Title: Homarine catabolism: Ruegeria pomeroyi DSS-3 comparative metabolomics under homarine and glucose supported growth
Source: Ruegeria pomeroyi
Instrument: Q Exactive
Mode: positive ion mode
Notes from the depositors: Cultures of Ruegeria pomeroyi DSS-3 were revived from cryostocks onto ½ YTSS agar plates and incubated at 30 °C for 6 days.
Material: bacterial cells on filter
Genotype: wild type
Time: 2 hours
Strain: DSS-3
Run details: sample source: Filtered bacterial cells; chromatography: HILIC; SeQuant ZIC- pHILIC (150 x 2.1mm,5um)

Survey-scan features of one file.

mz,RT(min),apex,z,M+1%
480.114,11.56,1.4e5,-,-
148.526,11.56,1.1e5,-,-
136.062,11.56,9.1e4,-,-
304.015,11.57,1.8e5,-,-
226.805,11.57,1.2e5,-,-
352.909,11.57,7.8e4,-,-
325.997,11.59,1.7e5,-,-
100.113,11.59,1.3e5,-,-
79.042,11.59,9.1e4,-,-
359.148,11.60,1.8e5,-,-
147.092,11.60,7.6e4,-,-
180.159,11.62,7.5e4,-,-
140.082,11.64,9.9e4,-,-
277.199,11.64,9.8e4,-,-
249.108,11.65,1.5e5,-,-
202.071,11.65,1.3e5,-,-
241.155,11.65,9.7e4,-,-
278.123,11.65,7.5e4,-,-
225.208,11.65,6.3e4,-,-
123.092,11.65,4.7e4,-,-
241.080,11.66,1.9e5,-,-
175.108,11.66,1.7e5,-,-
383.041,11.66,6.0e4,-,-
317.096,11.68,2.0e5,-,-
339.077,11.68,2.0e5,-,-
361.059,11.68,1.7e5,-,-
250.051,11.68,9.5e4,-,-
248.020,11.68,9.0e4,-,-
91.051,11.68,4.2e4,-,-
138.066,11.68,3.9e4,-,-
248.113,11.70,9.6e4,-,-
346.047,11.70,3.3e4,-,-
229.199,11.71,4.6e4,-,-
91.054,11.71,3.6e4,-,-
125.108,11.71,2.6e4,-,-
207.998,11.73,8.2e4,-,-
493.062,11.73,3.3e4,-,-
198.185,11.73,3.2e4,-,-
294.206,11.73,2.8e4,-,-
106.053,11.73,2.5e4,-,-
